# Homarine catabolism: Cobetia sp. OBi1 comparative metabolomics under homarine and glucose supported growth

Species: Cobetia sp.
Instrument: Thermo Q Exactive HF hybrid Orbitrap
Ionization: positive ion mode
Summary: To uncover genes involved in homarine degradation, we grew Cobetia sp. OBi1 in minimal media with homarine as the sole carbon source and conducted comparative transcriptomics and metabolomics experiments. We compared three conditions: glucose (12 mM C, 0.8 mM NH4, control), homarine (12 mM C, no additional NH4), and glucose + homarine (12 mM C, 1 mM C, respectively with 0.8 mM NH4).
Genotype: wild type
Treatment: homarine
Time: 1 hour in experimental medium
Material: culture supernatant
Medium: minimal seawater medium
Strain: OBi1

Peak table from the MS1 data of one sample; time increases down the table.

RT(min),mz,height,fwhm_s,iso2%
6.51,98.072,1.1e5,27,-
6.51,383.400,1.0e5,13,-
6.51,353.937,1.0e5,8,-
6.53,283.070,1.2e5,17,-
6.53,204.044,1.1e5,13,-
6.53,112.076,9.9e4,28,-
6.53,138.099,7.5e4,10,-
6.54,137.937,1.5e5,18,-
6.54,131.118,1.2e5,14,-
6.56,297.050,9.2e4,4,-
6.56,96.056,6.7e4,7,-
6.57,93.041,1.7e5,37,-
6.57,119.069,1.6e5,25,-
6.59,302.115,1.1e5,17,-
6.59,125.043,8.4e4,12,-
6.60,85.077,8.1e4,6,-
6.60,111.056,7.0e4,9,-
6.62,126.067,1.0e5,10,-
6.63,353.936,9.4e4,4,-
6.65,300.159,1.4e5,25,-
6.66,478.208,1.1e5,6,-
6.68,312.196,1.2e5,22,-
6.68,99.056,7.6e4,7,-
6.69,89.108,1.3e5,24,-
6.69,92.050,9.7e4,29,-
6.69,358.202,8.7e4,7,-
6.69,105.045,8.3e4,35,-
6.71,492.324,7.0e4,7,-
6.72,144.102,2.0e5,22,-
6.72,125.083,1.9e5,41,-
6.72,211.145,1.0e5,12,-
6.72,457.069,8.7e4,11,-
6.74,75.056,1.5e5,29,-
6.74,138.176,1.4e5,8,-
6.74,119.126,1.1e5,24,-
6.75,230.248,1.1e5,22,-
6.75,326.175,9.9e4,19,-
6.80,212.074,7.9e4,6,-
6.81,241.111,1.6e5,16,-
6.81,227.388,1.3e5,15,-
